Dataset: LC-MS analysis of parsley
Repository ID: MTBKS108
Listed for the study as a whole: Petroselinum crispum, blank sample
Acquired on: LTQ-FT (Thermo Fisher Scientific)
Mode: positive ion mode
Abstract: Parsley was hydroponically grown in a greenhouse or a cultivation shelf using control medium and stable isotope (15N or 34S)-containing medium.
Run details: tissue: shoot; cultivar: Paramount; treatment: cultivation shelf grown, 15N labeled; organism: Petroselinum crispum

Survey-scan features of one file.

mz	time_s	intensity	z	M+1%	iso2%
464.2021	1606	1.4e5	2	41	-
498.1396	1610	5.0e5	1	17	-
328.1963	1623	1.7e5	1	10	1
495.1108	1641	1.6e5	1	13	5
474.1813	1643	3.7e5	1	17	1
411.1133	1643	1.7e5	1	13	1
727.3443	1669	1.7e5	1	17	-
559.1974	1669	1.5e5	2	41	-
474.1825	1671	3.0e5	1	15	1
411.1142	1671	1.7e5	1	11	-
372.1866	1690	1.5e6	1	15	1
726.3404	1690	1.0e6	1	31	6
393.1165	1690	4.1e5	1	12	4
400.2186	1690	3.5e5	1	14	1
913.3529	1690	2.5e5	2	70	-
736.2748	1690	2.2e5	2	57	-
559.1976	1690	2.1e5	2	43	-
747.2715	1690	2.0e5	1	27	2
295.1030	1690	1.9e5	1	8	1
265.0924	1690	1.7e5	1	7	-
487.2037	1690	1.7e5	1	14	-
762.2269	1690	1.4e5	1	22	4
521.2362	1692	1.4e6	1	25	4
589.1974	1725	5.3e5	1	23	3
312.1289	1725	4.7e5	1	10	1
525.1455	1725	2.5e5	1	20	2
497.1141	1725	2.4e5	1	15	2
606.2246	1725	2.3e5	1	21	2
543.1562	1725	2.0e5	1	19	3
479.1037	1725	1.8e5	1	13	2
333.0585	1725	1.8e5	1	9	4
627.1541	1725	1.4e5	1	19	2
461.1780	1729	1.5e6	1	21	2
521.2356	1734	2.6e5	1	24	2
527.2254	1736	1.7e5	1	24	2
483.1991	1741	1.5e5	1	22	-
312.1289	1750	3.3e5	1	10	1
589.1977	1750	2.6e5	1	21	2
729.3535	1777	3.5e5	1	33	7
382.2072	1777	2.7e5	1	15	1
430.1918	1839	4.3e5	1	17	1
314.1809	1851	5.9e5	1	12	1
342.2122	1851	3.6e5	1	14	1
335.1104	1851	2.3e5	1	11	5
825.3244	1856	1.8e5	1	29	5
446.2233	1861	3.5e5	1	16	1
474.2545	1864	2.0e5	1	18	1
467.1527	1864	1.9e5	1	15	4
487.1999	1913	1.5e5	1	16	1
364.1967	1923	3.9e5	1	15	1
392.2281	1923	3.1e5	1	17	1
715.3157	1923	2.4e5	1	35	5
385.1264	1923	1.9e5	1	14	4
731.2901	1923	1.5e5	1	30	3
611.1610	1933	1.5e5	1	25	3
419.1239	1946	1.9e5	-	-	-
326.1447	1967	4.7e5	1	11	1
634.2565	1967	1.8e5	1	23	2
617.2299	1967	1.7e5	1	22	2
497.1145	1967	1.5e5	1	14	1
539.1616	1967	1.5e5	1	16	2
347.0743	1967	1.4e5	1	9	4
450.1972	1991	4.7e5	1	20	1
657.2652	2018	5.8e5	1	32	5
689.3291	2018	3.1e5	1	34	4
483.2446	2018	1.5e5	1	17	1
819.2630	2021	1.7e5	1	35	5
468.2086	2023	1.4e5	1	15	1
653.2357	2026	1.8e5	1	29	3
613.1771	2033	1.2e6	1	30	7
595.1670	2035	6.1e5	1	28	4
464.1771	2045	5.9e5	1	19	1
625.1783	2052	4.7e5	1	30	3
386.2025	2056	1.4e6	1	16	1
754.3728	2056	6.6e5	1	33	6
407.1324	2056	2.4e5	1	12	4
414.2345	2056	2.4e5	1	14	-
501.2195	2056	1.6e5	1	12	-
342.1763	2088	2.2e5	1	11	1
649.2929	2091	2.3e5	1	25	3
611.1620	2093	2.5e5	1	26	3
597.1825	2116	2.9e5	1	29	3
398.2029	2131	2.8e5	1	15	1
400.1824	2133	1.4e5	1	9	-
963.2810	2135	1.4e5	1	40	8
463.1246	2145	2.9e5	1	19	1
545.2500	2147	7.9e5	1	27	3
489.2025	2152	5.7e5	1	27	2
611.1616	2159	2.0e6	1	29	6
344.1347	2163	4.2e5	1	14	1
485.2227	2168	3.4e6	1	23	5
817.2226	2173	5.2e5	1	40	7
516.1947	2175	1.4e5	1	14	-
489.1877	2182	4.8e5	1	21	1
641.1715	2184	3.2e6	1	31	8
727.2115	2194	1.6e5	1	30	4
355.1032	2196	2.4e5	-	-	-
595.1655	2203	4.3e6	1	30	7
787.2091	2208	2.5e6	1	40	11
355.1032	2212	2.6e5	1	14	1
